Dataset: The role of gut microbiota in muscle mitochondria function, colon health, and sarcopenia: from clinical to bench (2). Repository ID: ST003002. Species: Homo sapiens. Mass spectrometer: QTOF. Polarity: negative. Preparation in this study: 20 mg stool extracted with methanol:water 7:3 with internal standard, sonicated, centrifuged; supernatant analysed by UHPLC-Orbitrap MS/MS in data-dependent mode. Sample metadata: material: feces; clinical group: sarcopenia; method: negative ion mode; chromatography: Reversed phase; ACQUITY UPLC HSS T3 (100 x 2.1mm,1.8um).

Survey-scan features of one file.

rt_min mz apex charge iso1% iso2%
0.68 343.037 5.2e4 1 28 22
0.68 301.026 4.3e3 1 30 30
0.68 176.981 2.5e3 - - -
0.69 249.978 7.0e3 - - -
0.69 189.957 4.1e3 - - -
0.70 283.028 5.3e3 1 20 13
0.70 145.098 5.3e3 - - -
0.70 141.017 4.2e3 - - -
0.70 538.990 3.0e3 - - -
0.70 157.035 2.9e3 1 18 17
0.71 201.026 9.6e4 1 12 8
0.71 299.002 7.0e3 1 21 23
0.71 156.991 6.8e3 - - -
0.71 396.979 3.2e3 1 23 -
0.71 287.109 2.8e3 1 22 16
0.71 381.004 1.7e3 - - -
0.73 96.961 3.7e4 - - -
0.73 79.958 4.7e3 - - -
0.73 61.989 1.9e3 - - -
0.73 321.129 1.8e3 - - -
0.73 132.031 1.0e4 - - -
0.73 214.049 3.3e3 - - -
0.73 381.108 2.5e3 - - -
0.74 146.046 3.4e4 1 4 -
0.74 78.960 2.2e4 - - -
0.74 243.018 5.6e3 - - -
0.74 88.041 4.2e3 - - -
0.74 213.008 3.1e3 - - -
0.74 110.985 2.4e3 - - -
0.74 305.087 1.7e3 - - -
0.74 199.028 1.7e3 - - -
0.75 227.024 6.8e4 - - -
0.75 197.013 1.2e4 1 5 -
0.75 80.966 8.5e3 - - -
0.75 226.039 7.7e3 - - -
0.75 102.056 6.5e3 - - -
0.75 181.018 2.6e3 - - -
0.75 267.029 2.1e3 - - -
0.75 229.022 1.9e3 - - -
0.76 228.033 4.6e3 - - -
0.76 152.986 2.7e3 - - -
0.76 131.082 2.5e3 - - -
0.76 174.088 1.7e3 - - -
0.77 343.037 1.0e4 1 33 24
0.77 120.064 4.3e3 - - -
0.77 89.025 2.7e3 - - -
0.77 359.014 2.2e3 1 21 -
0.77 184.002 1.9e3 - - -
0.77 179.057 1.7e3 - - -
0.78 201.026 1.3e5 1 15 8
0.78 217.003 9.5e3 1 5 -
0.78 194.997 3.7e3 - - -
0.78 157.036 3.1e3 - - -
0.78 283.028 2.5e3 - - -
0.78 538.991 1.8e3 - - -
0.78 230.052 1.7e3 - - -
0.78 156.991 1.0e4 1 3 5
0.78 299.003 7.4e3 1 22 19
0.78 396.979 3.6e3 1 23 28
0.78 284.065 3.1e3 1 19 -
0.78 494.955 2.4e3 1 24 37
0.78 382.039 2.1e3 - - -
0.78 361.161 1.7e3 - - -
0.79 59.015 7.7e3 - - -
0.79 300.049 4.5e3 1 10 -
0.79 141.017 3.3e3 - - -
0.80 231.099 3.4e4 1 7 -
0.80 303.120 9.5e3 1 16 -
0.80 275.124 3.3e3 - - -
0.80 171.078 3.1e3 - - -
0.80 980.013 2.0e3 - - -
0.80 81.047 1.9e3 - - -
0.81 152.083 4.1e4 1 6 -
0.81 110.073 1.9e4 1 5 -
0.81 116.072 5.6e3 1 4 -
0.81 114.056 2.8e3 - - -
0.81 227.114 2.6e3 - - -
0.81 285.109 2.3e3 - - -
0.81 229.082 1.9e3 - - -
0.82 202.072 1.8e5 1 5 1
0.82 172.062 5.6e3 - - -
0.82 274.104 4.7e3 - - -
0.82 318.130 3.8e3 - - -
0.82 286.104 2.8e3 - - -
0.82 200.056 2.8e3 - - -
0.82 434.178 2.7e3 - - -
0.82 159.078 2.6e3 - - -
0.82 153.067 2.5e3 - - -
0.82 101.025 1.8e3 - - -
0.82 423.161 1.8e3 - - -
0.82 158.082 1.8e3 - - -
0.82 128.036 8.9e3 1 4 -
0.82 251.077 3.8e3 - - -
0.82 526.177 3.8e3 - - -
0.82 328.097 3.2e3 - - -
0.82 221.067 2.5e3 - - -
0.82 258.109 2.4e3 - - -
0.82 164.986 2.2e3 - - -
0.82 230.067 2.0e3 - - -
0.82 291.075 1.9e3 - - -
0.82 454.155 1.9e3 - - -
0.82 244.090 1.8e3 - - -
0.82 260.078 1.8e3 - - -
0.83 174.041 8.4e3 - - -
0.83 323.098 6.2e3 1 14 -
0.83 383.119 3.7e3 1 18 11
0.83 256.093 2.5e3 - - -
0.83 214.081 2.4e3 - - -
0.83 130.051 2.2e3 - - -
0.83 191.056 2.0e3 - - -
0.84 133.015 2.4e3 - - -
0.84 177.040 2.1e3 - - -
0.84 161.045 2.1e3 - - -
0.84 290.088 1.8e3 - - -
0.85 206.997 1.8e4 1 6 -
0.85 80.966 1.8e4 - - -
0.85 222.992 1.7e4 1 6 -
0.85 184.073 1.5e4 1 6 -
0.85 241.002 1.2e4 1 6 -
0.85 140.083 9.4e3 1 7 -
0.85 385.082 8.2e3 - - -
0.85 305.087 6.9e3 1 14 -
0.85 227.023 5.1e3 - - -
0.85 225.007 4.1e3 - - -
0.85 258.992 4.1e3 - - -
0.85 204.087 3.7e3 - - -
0.85 277.051 3.0e3 - - -
0.85 272.078 2.9e3 - - -
0.85 128.072 2.7e3 - - -
0.85 231.051 2.7e3 - - -
0.85 125.025 2.4e3 - - -
0.85 233.066 2.1e3 - - -
0.85 467.139 2.0e3 1 27 -
0.85 351.087 1.9e3 - - -
0.85 531.101 1.8e3 - - -
0.85 181.017 1.7e3 - - -
0.86 188.056 4.2e4 1 5 -
0.86 144.066 4.3e3 - - -
0.86 287.076 3.3e3 1 15 -
0.86 176.986 3.0e3 - - -
0.86 152.987 2.4e3 - - -
0.86 292.103 2.3e3 - - -
0.86 197.013 1.8e3 - - -
0.86 199.066 1.7e3 - - -
0.86 215.056 1.7e3 - - -
0.87 179.002 6.6e3 - - -
0.87 333.028 1.9e3 - - -
0.87 386.092 5.5e3 1 16 -
0.87 368.083 2.6e3 - - -
0.87 359.075 2.4e3 1 16 34
0.90 201.025 2.2e4 1 17 11
0.90 217.003 1.2e4 1 5 -
0.90 343.037 1.2e4 1 35 27
0.90 346.011 6.6e3 1 26 26
0.90 359.014 2.9e3 - - -
0.90 204.000 2.4e3 1 21 -
0.91 189.957 1.7e3 1 23 -
0.92 184.062 3.0e3 1 14 -
0.92 151.026 2.8e3 - - -
0.92 191.002 2.3e3 - - -
0.97 78.959 9.7e3 - - -
1.00 152.083 5.5e3 1 8 -
1.01 110.073 2.4e3 - - -
1.01 249.978 1.7e3 - - -
1.09 195.811 5.3e3 - - -
1.09 197.808 5.2e3 - - -
1.09 160.842 4.3e3 - - -
1.09 162.839 3.6e3 - - -
1.09 166.098 3.0e3 - - -
1.09 199.805 2.5e3 - - -
1.12 368.083 8.3e3 1 10 -
1.12 386.092 5.1e3 1 14 -
1.12 61.989 3.9e3 - - -
1.12 224.067 3.6e3 - - -
1.12 462.146 2.0e3 - - -
1.12 359.075 1.8e3 - - -
1.12 530.135 1.8e3 1 21 -
1.12 188.056 2.3e4 1 7 -
1.12 135.031 9.1e3 1 5 -
1.12 122.025 5.0e3 - - -
1.12 78.035 4.1e3 - - -
1.12 341.064 2.9e3 1 14 34
1.12 111.021 2.5e3 - - -
1.12 180.067 2.2e3 - - -
1.12 228.098 2.2e3 - - -
1.12 143.046 2.1e3 - - -
1.12 214.072 1.8e3 - - -
1.12 323.098 1.8e3 - - -
1.13 385.082 6.5e3 - - -
1.13 305.086 3.1e3 1 21 -
1.13 128.036 2.6e3 - - -
1.13 144.066 2.3e3 - - -
1.14 151.026 5.0e4 1 4 -
1.14 108.020 2.3e3 - - -
1.15 200.056 2.1e3 - - -
1.16 80.966 5.0e3 - - -
1.16 241.002 3.2e3 - - -
1.16 222.992 3.0e3 - - -
1.17 206.997 1.6e4 1 5 3
1.17 191.002 4.6e3 - - -
1.18 168.047 1.7e3 - - -
1.19 287.077 5.1e3 1 15 -
1.19 87.046 3.4e3 - - -
1.20 175.025 2.5e4 1 6 -
1.20 157.014 1.2e4 1 6 -
1.20 130.088 8.0e3 1 9 -
1.20 131.035 2.7e3 - - -
1.21 184.062 2.3e3 - - -
1.24 121.045 3.3e4 1 4 1
1.24 77.055 7.0e3 1 8 -
1.24 102.028 2.4e3 - - -
1.25 117.020 3.4e3 - - -
1.25 94.030 3.2e3 - - -
1.25 333.028 1.7e3 - - -
1.26 238.072 2.0e3 - - -
1.26 245.909 1.7e3 - - -
1.27 79.958 3.3e3 - - -
1.30 267.073 3.8e3 1 14 -
1.30 214.018 3.0e3 - - -
1.38 248.023 2.2e4 1 7 4
1.42 96.960 4.8e4 - - -
1.42 195.811 4.0e3 - - -
1.42 199.805 2.1e3 - - -
1.44 251.078 3.3e3 1 12 -
1.44 202.072 3.0e3 1 13 -
1.46 215.050 3.8e3 1 12 -
1.48 180.053 3.9e3 1 10 -
1.49 197.808 4.3e3 - - -
1.49 196.048 2.0e3 - - -
1.50 180.114 2.2e3 - - -
1.50 495.169 1.7e3 1 25 -
1.56 159.066 3.2e3 - - -
1.56 215.887 2.0e3 - - -
1.61 181.036 7.7e3 - - -
1.63 254.067 1.9e3 - - -
1.64 141.868 2.9e3 - - -
1.64 219.846 2.2e3 - - -
1.64 143.865 2.0e3 - - -
1.71 291.877 5.4e3 1 9 89
1.71 255.899 4.3e3 1 10 65
1.71 315.988 2.1e3 1 22 -
1.72 131.035 8.6e4 1 4 1
1.72 87.046 5.6e4 1 3 -
1.72 113.025 4.9e3 1 6 -
1.72 289.093 3.6e3 1 13 -
1.73 69.035 3.5e3 - - -
1.74 195.053 2.0e3 - - -
1.75 117.056 3.1e3 - - -
1.81 164.071 1.6e4 1 8 -
1.83 215.050 1.3e4 1 8 5
1.83 112.023 3.8e3 - - -
1.86 165.042 1.7e4 1 6 -
1.88 241.082 2.4e3 - - -
1.92 161.082 4.4e3 1 8 -
1.94 283.039 3.1e4 1 9 3
1.94 222.023 1.7e3 1 18 -
2.00 144.045 2.4e3 - - -
2.03 131.035 3.1e4 1 4 -
2.03 87.046 1.9e4 1 4 -
2.03 158.082 6.6e3 1 7 -
2.03 113.025 1.9e3 - - -
2.03 255.899 1.8e3 - - -
2.05 378.944 2.3e3 - - -
2.05 146.083 2.2e3 - - -
2.06 218.103 4.4e4 1 7 1
2.06 342.968 2.1e3 1 20 53
2.06 281.099 2.1e3 - - -
2.06 380.941 2.0e3 - - -
2.06 306.991 1.8e3 1 23 39
2.17 189.077 4.1e3 1 11 -
2.18 216.088 2.7e3 - - -
2.20 236.056 1.7e3 - - -
2.23 253.119 2.2e3 - - -
2.24 142.033 1.7e3 - - -
2.27 160.041 4.8e4 1 7 -
2.27 206.046 3.7e4 1 7 1
2.27 178.051 7.3e3 1 12 -
2.27 159.032 1.9e3 - - -
2.28 162.056 6.6e3 1 8 -
2.30 254.067 8.8e3 1 14 -
2.30 241.108 5.3e3 1 14 -
2.31 124.041 2.3e3 - - -
2.32 184.062 2.4e3 - - -
2.33 195.053 1.6e5 1 5 -
2.33 180.029 6.8e3 1 6 -
2.33 391.112 3.3e3 1 26 -
2.33 211.047 2.2e3 - - -
2.36 208.114 3.9e3 1 12 -
2.36 216.124 2.3e3 - - -
2.36 123.045 2.0e3 - - -
2.38 243.135 1.8e3 - - -
2.38 203.083 1.7e3 - - -
2.41 145.051 3.0e4 1 5 -
2.41 101.061 6.4e3 - - -
2.41 131.071 5.5e3 1 8 -
2.41 83.051 4.5e3 - - -
2.44 198.033 2.5e3 - - -
2.45 165.056 2.4e3 - - -
2.49 232.028 3.4e3 1 8 -
2.50 461.129 2.0e3 1 30 -
2.53 145.051 5.0e3 - - -
2.53 101.061 2.4e3 - - -
2.53 143.071 1.8e3 - - -
2.54 144.045 1.8e3 - - -
2.61 209.068 1.8e3 - - -
2.67 267.091 3.0e3 1 18 -
2.68 254.067 5.0e3 1 11 -
2.68 226.072 4.3e3 1 9 -
2.69 157.087 8.8e3 1 7 -
2.70 325.007 6.2e3 1 12 9
2.74 289.071 2.3e3 - - -
2.74 178.054 5.7e3 1 8 -
2.84 145.051 2.1e3 - - -
2.85 138.056 1.7e3 - - -
2.90 369.028 2.8e3 1 18 -
2.90 504.176 2.3e3 1 29 -
2.95 162.056 1.1e4 1 7 -
2.96 206.046 5.3e4 1 7 1
2.96 160.041 2.7e3 - - -
2.96 385.113 1.7e3 - - -
2.98 119.018 1.7e3 - - -
3.02 307.086 3.5e3 1 13 -
3.04 183.083 5.7e4 1 7 -
3.04 139.092 5.0e3 1 11 -
3.04 343.923 2.4e3 - - -
3.04 345.920 1.9e3 - - -
3.05 230.103 2.1e3 - - -
3.06 371.043 7.7e3 1 15 6
3.08 229.098 7.1e3 - - -
3.08 159.066 3.8e3 - - -
3.09 87.046 7.4e4 1 3 -
3.09 273.124 2.4e3 1 16 -
3.11 399.039 5.0e4 1 10 4
3.12 109.030 1.8e3 - - -
3.13 397.186 1.7e3 - - -
3.18 229.098 2.1e3 1 16 -
3.18 263.092 1.8e3 - - -
3.19 529.155 3.8e3 - - -
3.23 281.106 2.4e3 - - -
3.23 361.093 1.9e3 1 21 -
3.25 285.171 1.2e4 1 12 -
3.25 321.147 2.4e3 1 15 29
3.25 348.166 1.9e3 - - -
3.26 305.070 1.3e5 1 8 3
3.26 251.056 2.0e3 - - -
3.29 137.061 2.6e3 - - -
3.31 349.092 2.1e3 1 19 -
3.34 307.085 5.1e3 1 14 -
3.35 225.077 1.3e4 1 9 -
3.35 159.066 4.0e3 - - -
3.37 107.051 4.0e3 - - -
3.37 531.170 1.8e3 1 25 -
3.38 377.135 1.3e4 1 17 -
3.38 299.113 3.3e3 - - -
3.38 345.108 3.1e3 1 17 -
3.38 257.129 2.3e3 1 18 -
3.39 223.061 2.8e3 - - -
3.39 179.071 1.7e3 - - -
3.40 299.149 5.4e3 1 14 -
3.40 172.098 4.3e3 1 8 -
3.40 362.145 4.0e3 1 15 -
3.41 458.002 8.1e3 1 12 101
3.41 432.980 2.9e3 1 18 44
3.41 461.995 2.5e3 - - -
3.41 430.983 1.9e3 - - -
3.42 239.059 2.0e3 - - -
3.44 287.092 4.8e3 1 15 -
3.45 331.118 4.3e3 1 19 -
3.47 287.186 2.5e3 1 16 -
3.47 185.039 2.2e3 2 18 -
3.48 247.118 2.2e3 - - -
3.51 544.243 5.9e3 1 21 7
3.53 243.124 2.7e4 1 11 1
3.53 146.061 6.9e3 - - -
3.53 190.051 1.3e4 1 9 -
3.56 229.144 3.4e3 1 12 -
3.56 285.099 1.7e3 - - -
3.57 309.098 4.2e3 1 16 -
3.58 159.066 1.3e4 1 6 -
3.58 115.077 4.3e3 - - -
3.60 285.170 2.8e3 - - -
3.62 145.087 1.7e3 - - -
3.64 217.108 2.0e3 - - -
3.67 243.124 4.0e3 1 13 -
3.69 227.129 2.8e3 - - -
3.71 241.108 1.8e4 1 10 -
3.72 184.097 2.0e3 - - -
3.75 355.104 1.8e3 1 18 -
3.77 173.082 1.9e4 1 6 -
3.77 111.082 2.4e3 - - -
3.80 219.845 2.7e3 - - -
3.80 221.843 1.9e3 - - -
3.86 426.029 3.4e3 1 23 61
3.86 283.155 2.3e3 1 15 -
3.87 301.166 1.5e5 1 10 1
3.87 364.160 3.8e3 1 17 -
3.87 333.946 2.1e3 1 17 61
3.87 209.083 3.6e5 1 7 1
3.87 419.171 8.5e4 1 16 2
3.87 254.067 9.2e3 1 14 -
